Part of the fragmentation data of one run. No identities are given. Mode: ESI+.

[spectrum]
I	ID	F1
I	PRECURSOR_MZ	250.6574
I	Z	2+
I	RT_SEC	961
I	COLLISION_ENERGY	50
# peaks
56.050=68
69.070=50
70.065=39
74.722=29
82.052=43
84.044=148
84.081=999
86.096=237
94.587=29
102.055=52
110.071=449
129.102=110
130.050=35
166.062=54
178.134=88
223.156=52
228.418=220
234.123=40

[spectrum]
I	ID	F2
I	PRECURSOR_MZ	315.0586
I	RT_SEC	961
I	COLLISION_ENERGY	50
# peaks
51.991=286
70.029=343
70.065=334
84.044=941
116.034=999
138.120=331

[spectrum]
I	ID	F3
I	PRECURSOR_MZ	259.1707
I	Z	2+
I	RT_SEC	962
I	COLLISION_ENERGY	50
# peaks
56.049=39
67.054=22
69.070=32
84.044=167
84.081=999
85.084=25
86.096=182
102.055=62
129.102=157
130.050=57
148.061=34
197.165=20

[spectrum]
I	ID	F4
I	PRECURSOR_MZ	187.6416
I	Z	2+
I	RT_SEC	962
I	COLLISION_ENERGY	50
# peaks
55.054=25
56.049=51
67.054=36
72.081=160
84.081=999
129.102=79
130.086=139
147.113=101
246.181=21

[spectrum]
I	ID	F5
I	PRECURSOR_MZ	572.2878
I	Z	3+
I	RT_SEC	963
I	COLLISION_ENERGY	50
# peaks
228.412=999
228.438=316
450.872=290
1080.561=287

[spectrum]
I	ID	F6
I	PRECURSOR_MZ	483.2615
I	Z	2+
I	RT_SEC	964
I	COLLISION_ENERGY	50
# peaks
129.102=201
166.981=157
184.879=182
226.553=169
228.399=330
228.429=999
481.254=230

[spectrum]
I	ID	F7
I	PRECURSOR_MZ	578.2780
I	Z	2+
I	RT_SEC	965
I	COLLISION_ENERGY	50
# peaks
127.087=488
143.083=212
228.408=674
362.510=200
461.868=179
578.280=999
984.443=371

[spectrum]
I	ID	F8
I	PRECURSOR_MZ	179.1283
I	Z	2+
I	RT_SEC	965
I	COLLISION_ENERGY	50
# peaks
72.081=166
81.121=54
84.081=999
109.387=43
129.102=75
130.086=127
147.113=96
209.330=49
228.418=316

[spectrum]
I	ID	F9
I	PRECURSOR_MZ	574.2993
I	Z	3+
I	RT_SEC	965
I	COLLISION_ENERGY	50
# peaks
171.077=491
228.413=999
380.309=564
574.302=617
633.189=498
798.226=550
976.540=562

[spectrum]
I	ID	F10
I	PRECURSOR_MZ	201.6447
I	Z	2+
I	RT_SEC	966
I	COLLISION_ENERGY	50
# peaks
55.054=300
60.056=83
63.476=34
70.065=185
72.081=999
73.084=104
75.513=42
84.080=430
112.087=34
116.071=52
137.927=35
144.963=36
175.118=200
228.429=76
238.933=38
303.214=81

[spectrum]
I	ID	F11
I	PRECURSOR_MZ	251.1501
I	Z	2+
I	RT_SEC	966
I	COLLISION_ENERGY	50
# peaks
70.065=90
74.060=50
82.053=95
83.061=50
84.044=52
84.081=511
85.084=43
86.096=292
93.044=36
95.061=50
102.063=32
110.071=999
129.102=135
166.061=116
178.134=185
223.156=96
228.417=286
251.150=511

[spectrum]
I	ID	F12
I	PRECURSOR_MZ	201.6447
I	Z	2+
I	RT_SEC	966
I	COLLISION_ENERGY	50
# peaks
52.026=165
84.081=201
86.096=999
101.130=162
112.076=183
132.102=308
140.894=163
228.406=905
342.490=186

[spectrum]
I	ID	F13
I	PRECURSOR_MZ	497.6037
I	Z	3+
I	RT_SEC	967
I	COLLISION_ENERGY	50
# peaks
228.369=256
228.424=999
348.696=263
875.438=248
1474.489=248

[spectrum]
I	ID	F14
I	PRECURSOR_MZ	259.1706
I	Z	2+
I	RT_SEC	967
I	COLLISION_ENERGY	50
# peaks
56.050=36
69.070=23
84.044=166
84.081=999
85.084=21
86.096=202
100.112=26
101.107=21
102.055=71
114.128=24
129.102=155
130.050=51
148.061=35
228.406=37
228.433=32
240.172=20

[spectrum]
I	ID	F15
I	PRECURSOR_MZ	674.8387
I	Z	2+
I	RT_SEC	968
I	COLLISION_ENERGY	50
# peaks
171.077=156
197.103=110
228.398=544
228.431=999
268.131=95
284.848=92
674.842=496

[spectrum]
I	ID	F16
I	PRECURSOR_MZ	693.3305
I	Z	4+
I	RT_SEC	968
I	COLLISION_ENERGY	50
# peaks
228.328=286
228.382=786
228.397=541
228.433=999
228.504=276
332.374=259
365.296=299
875.769=342
2581.902=345

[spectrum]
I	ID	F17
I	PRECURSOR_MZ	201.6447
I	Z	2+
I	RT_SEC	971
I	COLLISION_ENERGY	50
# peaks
55.054=242
56.049=29
60.056=89
70.065=190
72.081=999
73.084=24
84.081=396
97.076=21
112.088=23
115.087=25
116.071=78
129.102=49
130.097=20
158.093=47
175.119=199
228.415=35
286.186=30
303.214=129

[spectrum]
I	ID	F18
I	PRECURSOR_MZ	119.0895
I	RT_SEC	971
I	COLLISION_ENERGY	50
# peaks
56.058=250
72.081=378
73.080=168
73.084=999

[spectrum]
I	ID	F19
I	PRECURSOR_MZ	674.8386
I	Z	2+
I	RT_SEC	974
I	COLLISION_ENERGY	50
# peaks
143.082=160
171.077=172
188.465=101
197.102=219
206.715=105
216.371=100
228.396=116
228.423=238
268.129=112
340.133=100
347.434=101
483.241=106
610.807=199
666.336=130
674.838=999
805.229=99
1135.546=218

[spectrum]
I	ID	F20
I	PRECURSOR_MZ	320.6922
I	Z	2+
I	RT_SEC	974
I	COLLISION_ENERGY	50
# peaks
83.061=99
84.081=999
104.264=91
110.071=875
110.297=87
112.383=90
116.978=80
129.102=272
129.475=79
139.501=87
178.134=145
198.644=85
223.157=149
228.410=635
524.409=93
639.682=85

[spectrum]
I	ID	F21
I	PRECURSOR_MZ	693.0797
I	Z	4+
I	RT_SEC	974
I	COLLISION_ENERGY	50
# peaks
228.402=999
228.434=906
429.111=301
633.978=441
798.726=292
1810.752=341

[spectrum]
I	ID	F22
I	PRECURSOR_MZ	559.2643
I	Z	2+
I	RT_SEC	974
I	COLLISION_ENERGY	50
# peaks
129.102=330
176.222=186
204.313=221
213.973=161
225.559=186
228.353=189
228.417=999
321.813=196
413.248=202
441.689=224
810.416=235
1055.704=215

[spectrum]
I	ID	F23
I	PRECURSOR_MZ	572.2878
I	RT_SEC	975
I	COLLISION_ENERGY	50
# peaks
70.065=999
84.081=735
86.060=746
120.081=576
129.102=444
223.831=407

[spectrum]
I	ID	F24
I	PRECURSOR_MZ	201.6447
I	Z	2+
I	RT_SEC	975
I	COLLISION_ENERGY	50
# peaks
52.348=103
55.054=242
60.056=123
65.497=98
70.065=289
71.422=97
72.081=999
73.240=98
84.081=532
131.193=112
159.540=100
216.055=100
228.424=383
238.886=111
303.214=117
358.224=109
403.336=102

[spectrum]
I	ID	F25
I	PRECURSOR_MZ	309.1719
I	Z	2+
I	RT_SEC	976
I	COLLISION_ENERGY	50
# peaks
67.348=79
67.477=81
70.065=176
75.387=72
84.044=116
84.081=999
88.903=73
129.102=706
169.096=94
175.120=129
222.178=75
228.424=535
274.137=70
344.161=85
361.185=85
432.221=266

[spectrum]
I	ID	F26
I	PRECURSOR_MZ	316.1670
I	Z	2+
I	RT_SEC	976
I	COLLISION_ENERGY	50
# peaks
69.793=186
70.065=858
72.081=550
85.173=196
115.087=198
150.993=221
175.119=289
228.424=999
334.055=218

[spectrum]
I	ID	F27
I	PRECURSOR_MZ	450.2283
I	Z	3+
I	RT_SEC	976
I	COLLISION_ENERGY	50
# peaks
165.270=231
228.416=999
535.810=205
545.908=212

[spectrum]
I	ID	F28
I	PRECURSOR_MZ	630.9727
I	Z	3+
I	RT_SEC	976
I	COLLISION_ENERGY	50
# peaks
177.606=195
198.682=176
228.363=230
228.417=999
452.665=219
728.347=178
795.403=244
795.917=201
1129.563=204

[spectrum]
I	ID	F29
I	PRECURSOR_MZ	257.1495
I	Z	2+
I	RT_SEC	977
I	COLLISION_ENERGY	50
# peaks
70.065=214
84.081=127
98.060=383
98.096=999
110.071=44
126.055=107
156.904=37
188.645=34
211.143=47
223.144=73
228.401=108
228.433=113
413.320=33

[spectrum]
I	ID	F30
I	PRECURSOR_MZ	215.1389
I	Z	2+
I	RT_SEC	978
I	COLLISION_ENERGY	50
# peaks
70.065=999
72.081=24
215.139=42

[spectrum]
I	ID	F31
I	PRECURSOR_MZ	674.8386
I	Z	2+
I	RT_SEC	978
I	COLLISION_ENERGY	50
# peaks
143.081=134
171.076=241
174.397=102
197.103=328
208.836=115
228.423=315
237.551=110
445.032=118
630.211=106
666.323=145
674.839=999
1135.574=131

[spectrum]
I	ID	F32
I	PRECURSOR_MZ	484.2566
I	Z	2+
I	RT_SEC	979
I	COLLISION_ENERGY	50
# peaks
144.769=159
187.108=152
191.723=111
228.417=999
293.976=100
448.741=124
484.255=298

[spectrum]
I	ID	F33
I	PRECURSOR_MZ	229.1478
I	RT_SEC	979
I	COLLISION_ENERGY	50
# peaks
70.065=999
84.081=69

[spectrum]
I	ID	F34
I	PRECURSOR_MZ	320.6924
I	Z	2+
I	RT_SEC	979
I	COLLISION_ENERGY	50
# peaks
84.081=773
110.071=638
129.102=239
130.087=144
147.113=87
178.134=138
223.155=166
228.410=999
228.440=148
246.815=62
362.591=68
542.332=72

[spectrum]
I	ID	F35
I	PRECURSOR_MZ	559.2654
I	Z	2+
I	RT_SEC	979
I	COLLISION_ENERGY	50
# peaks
129.059=110
140.013=101
187.969=107
196.568=100
211.064=104
218.499=96
228.395=231
228.427=999
256.350=97
449.175=101
460.729=105

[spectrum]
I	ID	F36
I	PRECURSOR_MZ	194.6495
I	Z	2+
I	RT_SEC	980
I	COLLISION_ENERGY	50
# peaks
56.049=109
70.065=193
84.081=999
86.097=207
96.046=98
96.890=85
102.770=83
216.961=95
225.456=94
228.425=707
368.897=109

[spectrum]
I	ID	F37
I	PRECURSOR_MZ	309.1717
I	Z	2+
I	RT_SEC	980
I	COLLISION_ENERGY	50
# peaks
70.065=332
71.907=90
84.045=115
84.081=999
84.708=89
96.716=85
97.329=87
98.358=92
116.071=138
129.102=741
228.414=386
312.319=102
432.223=231

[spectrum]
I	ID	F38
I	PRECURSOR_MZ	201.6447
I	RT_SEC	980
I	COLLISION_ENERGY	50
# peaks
70.065=988
72.081=999
84.081=949
94.936=274

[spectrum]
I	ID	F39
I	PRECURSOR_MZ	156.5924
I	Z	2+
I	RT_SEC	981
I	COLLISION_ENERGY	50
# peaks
56.050=29
60.056=116
70.065=369
72.081=38
81.044=25
82.053=76
83.060=210
93.045=115
95.061=45
110.071=999
111.075=39
116.071=88
130.098=44
156.593=49
158.093=34
175.119=102
201.462=23
228.418=131

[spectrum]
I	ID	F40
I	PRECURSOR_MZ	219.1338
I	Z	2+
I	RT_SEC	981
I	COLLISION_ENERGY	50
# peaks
56.049=191
60.044=652
69.349=97
72.081=567
74.060=999
84.081=322
86.096=791
94.704=118
106.426=107
111.839=101
121.579=129
125.374=108
132.102=266
136.076=146
173.128=204
228.421=364
366.134=96

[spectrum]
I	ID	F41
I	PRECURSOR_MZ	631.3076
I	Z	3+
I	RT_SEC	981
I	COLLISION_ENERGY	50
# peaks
228.401=870
228.433=999
314.063=207
382.224=245
561.162=210
667.328=375
667.828=384
1054.107=238
1588.470=216

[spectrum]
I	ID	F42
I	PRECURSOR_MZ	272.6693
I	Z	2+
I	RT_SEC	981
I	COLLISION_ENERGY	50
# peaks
60.056=288
68.496=94
70.065=999
72.081=347
84.081=239
84.929=106
93.621=88
152.084=90
162.346=87
191.632=93
212.645=96
214.130=94
228.418=530
272.667=93
439.239=103
524.728=91

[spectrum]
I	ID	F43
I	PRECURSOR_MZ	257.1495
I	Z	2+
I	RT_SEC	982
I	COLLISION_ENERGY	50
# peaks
70.061=53
70.065=194
79.378=40
84.081=147
98.060=354
98.096=999
112.112=46
126.055=57
148.740=39
223.143=39
228.399=78
228.430=143

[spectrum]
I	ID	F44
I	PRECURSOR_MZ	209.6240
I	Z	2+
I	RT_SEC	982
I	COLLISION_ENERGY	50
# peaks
51.616=114
52.483=108
54.790=129
70.065=999
81.387=123
84.044=341
84.081=778
87.540=128
91.265=116
93.821=101
181.098=155
228.409=421
406.346=123

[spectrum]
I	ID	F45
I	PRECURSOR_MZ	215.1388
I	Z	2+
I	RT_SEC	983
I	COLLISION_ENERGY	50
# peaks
70.065=999
72.081=29
116.071=24
187.123=21
215.139=55

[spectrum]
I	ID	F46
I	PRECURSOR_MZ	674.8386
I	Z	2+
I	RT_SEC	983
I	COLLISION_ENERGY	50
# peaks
143.082=247
171.076=220
214.130=204
228.407=999
255.206=180
657.826=209
674.840=564
731.689=206
1155.986=290

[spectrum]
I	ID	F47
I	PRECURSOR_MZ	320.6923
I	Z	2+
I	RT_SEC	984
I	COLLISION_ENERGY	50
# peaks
80.729=212
84.081=955
89.846=183
110.071=999
111.573=203
123.677=216
129.102=373
131.172=192
182.970=218
223.155=250
228.427=503
305.823=224
334.200=239

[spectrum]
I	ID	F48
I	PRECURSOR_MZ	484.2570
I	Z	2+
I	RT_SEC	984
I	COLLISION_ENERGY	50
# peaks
112.492=205
154.732=239
155.213=235
167.947=216
228.423=999
229.790=237
303.955=247
375.990=252

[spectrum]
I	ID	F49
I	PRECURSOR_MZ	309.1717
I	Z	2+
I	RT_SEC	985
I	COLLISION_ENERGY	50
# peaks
70.065=349
84.081=999
102.258=292
103.174=336
114.044=358
115.908=301
118.862=344
129.103=528
228.410=655
347.827=336
414.209=286

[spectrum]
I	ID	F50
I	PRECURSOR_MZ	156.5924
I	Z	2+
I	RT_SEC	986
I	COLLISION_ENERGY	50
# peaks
60.056=128
70.065=375
72.081=51
81.045=33
82.052=82
83.060=182
93.045=103
95.060=30
110.071=999
112.087=30
116.071=50
130.097=28
154.273=28
175.119=87
228.417=139
247.982=27
260.827=27
264.949=28

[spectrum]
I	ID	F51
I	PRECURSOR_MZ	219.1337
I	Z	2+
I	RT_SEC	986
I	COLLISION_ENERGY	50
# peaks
54.074=97
56.050=170
57.266=95
60.044=580
72.081=574
74.060=999
84.045=117
84.081=144
85.084=100
86.096=781
101.425=103
118.086=114
124.049=100
128.106=117
132.102=244
153.629=95
173.129=237
228.409=283

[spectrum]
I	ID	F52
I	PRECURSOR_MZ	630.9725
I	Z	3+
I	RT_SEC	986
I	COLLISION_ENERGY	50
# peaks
226.447=629
228.409=848
335.880=641
363.171=650
401.002=646
515.542=625
667.332=706
678.046=632
732.513=626
735.398=658
759.897=999
863.299=652
929.326=633
1058.127=677
1096.231=663
1105.036=715
1744.443=631
1777.904=665

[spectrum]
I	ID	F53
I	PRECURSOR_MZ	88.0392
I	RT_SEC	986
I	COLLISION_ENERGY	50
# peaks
42.034=999
43.054=238
70.028=270
70.065=327
88.040=665

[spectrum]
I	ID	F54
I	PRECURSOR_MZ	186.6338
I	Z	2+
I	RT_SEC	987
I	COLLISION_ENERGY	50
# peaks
52.991=135
70.065=999
77.939=114
84.081=447
94.765=134
180.360=116
228.401=814
228.433=845
234.247=131

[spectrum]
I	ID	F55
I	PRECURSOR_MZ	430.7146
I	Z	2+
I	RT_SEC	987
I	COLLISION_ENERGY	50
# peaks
101.301=353
107.182=338
108.344=323
130.087=384
228.407=999
228.468=480
566.438=307
634.842=380
643.282=392
649.600=346

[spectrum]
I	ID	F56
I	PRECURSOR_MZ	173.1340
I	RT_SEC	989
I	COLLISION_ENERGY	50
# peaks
46.764=167
70.065=768
76.560=148
77.654=156
81.437=160
84.081=999
91.515=194
109.169=161

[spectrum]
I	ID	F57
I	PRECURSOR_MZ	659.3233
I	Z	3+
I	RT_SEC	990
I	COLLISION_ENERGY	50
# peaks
171.076=149
228.403=999
228.436=630
251.268=126
773.632=142
810.340=156
911.948=298
912.441=170
917.176=157

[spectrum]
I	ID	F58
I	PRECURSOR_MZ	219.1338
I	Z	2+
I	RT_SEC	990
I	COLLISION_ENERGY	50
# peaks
51.640=106
56.050=229
58.217=137
59.312=135
60.044=764
70.701=130
72.081=580
74.060=999
84.081=616
86.096=711
132.102=355
136.075=133
173.129=175
213.597=121
228.413=462

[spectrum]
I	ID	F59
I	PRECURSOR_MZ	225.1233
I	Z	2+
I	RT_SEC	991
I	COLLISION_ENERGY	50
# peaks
51.906=185
58.065=921
67.072=213
67.359=216
69.070=166
70.065=266
84.044=999
84.081=332
86.060=260
86.097=759
98.060=360
111.055=274
142.804=189
168.069=711
197.129=246
225.125=596
228.417=891

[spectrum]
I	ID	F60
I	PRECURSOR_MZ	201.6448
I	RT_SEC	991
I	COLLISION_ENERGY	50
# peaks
70.065=366
72.081=420
84.081=999
86.096=258

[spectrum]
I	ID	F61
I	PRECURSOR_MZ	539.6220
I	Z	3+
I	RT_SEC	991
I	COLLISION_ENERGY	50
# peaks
167.963=290
209.976=300
228.409=999
302.197=303
593.819=323
846.007=324

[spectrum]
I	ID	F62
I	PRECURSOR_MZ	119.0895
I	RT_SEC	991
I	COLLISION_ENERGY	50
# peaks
47.902=240
73.084=999
74.060=308
77.075=239

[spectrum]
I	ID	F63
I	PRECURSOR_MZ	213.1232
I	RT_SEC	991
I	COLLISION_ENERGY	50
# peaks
58.065=999
70.065=459
72.081=620
84.044=488
86.096=531
100.039=627
139.122=521
213.126=742

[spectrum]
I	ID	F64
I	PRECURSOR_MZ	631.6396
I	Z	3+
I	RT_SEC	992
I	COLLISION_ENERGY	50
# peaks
217.624=232
228.384=673
228.406=999
228.438=408
228.456=369
235.934=247
260.366=237
290.018=221
630.103=250
668.339=235

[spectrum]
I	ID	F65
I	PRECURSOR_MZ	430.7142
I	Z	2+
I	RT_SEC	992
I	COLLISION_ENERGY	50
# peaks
100.825=155
108.325=148
156.946=131
188.577=140
228.395=291
228.427=999
238.738=150
250.587=174
435.171=158
465.002=161

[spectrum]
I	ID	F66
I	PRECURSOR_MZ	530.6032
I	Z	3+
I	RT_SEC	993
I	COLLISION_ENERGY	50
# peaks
206.801=170
228.370=213
228.417=999
228.485=178
277.812=200
283.176=181
631.316=191
697.757=198

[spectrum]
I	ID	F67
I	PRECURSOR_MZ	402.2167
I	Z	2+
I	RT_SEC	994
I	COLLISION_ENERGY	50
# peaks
92.354=190
125.860=192
129.103=915
228.416=999
689.458=244

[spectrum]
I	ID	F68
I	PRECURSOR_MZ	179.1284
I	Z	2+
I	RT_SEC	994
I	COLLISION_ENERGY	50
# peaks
58.271=54
58.889=56
72.081=53
79.057=58
84.081=508
92.329=57
94.458=52
118.384=56
130.087=67
132.518=52
141.624=62
147.114=68
228.417=999
228.442=72

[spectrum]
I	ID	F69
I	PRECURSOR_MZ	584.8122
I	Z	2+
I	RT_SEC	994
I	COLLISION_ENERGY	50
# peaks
125.756=325
148.506=276
150.460=295
182.391=387
228.379=585
228.436=999
271.719=276
307.715=335
313.221=299
364.409=277
566.462=328

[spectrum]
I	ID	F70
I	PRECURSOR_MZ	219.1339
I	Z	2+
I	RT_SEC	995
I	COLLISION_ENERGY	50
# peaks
54.414=105
54.571=113
56.049=181
60.044=524
72.081=527
74.060=999
74.658=104
80.847=97
84.081=243
86.096=694
97.114=102
117.469=105
125.287=114
132.101=124
173.128=185
228.405=238
228.430=217
241.649=122

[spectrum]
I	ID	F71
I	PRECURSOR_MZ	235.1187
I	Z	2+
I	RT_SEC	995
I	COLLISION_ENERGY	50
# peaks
61.336=98
70.065=300
80.289=96
82.052=195
84.942=110
110.071=819
162.104=161
166.061=108
169.821=120
212.872=90
214.664=114
228.409=740
228.439=230
235.119=999
397.886=136

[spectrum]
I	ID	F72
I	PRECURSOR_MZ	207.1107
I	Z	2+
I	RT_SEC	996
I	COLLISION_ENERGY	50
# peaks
56.049=110
65.160=82
83.060=113
84.044=416
84.081=317
102.055=98
110.071=999
130.050=134
178.115=68
228.409=104
244.130=78
268.830=74
294.809=67

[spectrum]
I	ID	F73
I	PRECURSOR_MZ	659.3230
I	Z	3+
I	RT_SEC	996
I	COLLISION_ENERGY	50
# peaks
173.154=73
228.417=999
228.443=93
301.386=68
396.920=73
406.750=93
911.946=125
1487.615=80

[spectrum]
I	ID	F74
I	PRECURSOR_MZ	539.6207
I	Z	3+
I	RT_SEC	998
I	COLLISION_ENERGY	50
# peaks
166.591=198
168.106=181
189.359=203
228.409=999

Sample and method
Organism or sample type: Escherichia coli
MS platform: Thermo Orbitrap Exploris 240
Dose: 4x MIC
Material: culture supernatant
Strain: clinical isolate
Time: 0 h
Title: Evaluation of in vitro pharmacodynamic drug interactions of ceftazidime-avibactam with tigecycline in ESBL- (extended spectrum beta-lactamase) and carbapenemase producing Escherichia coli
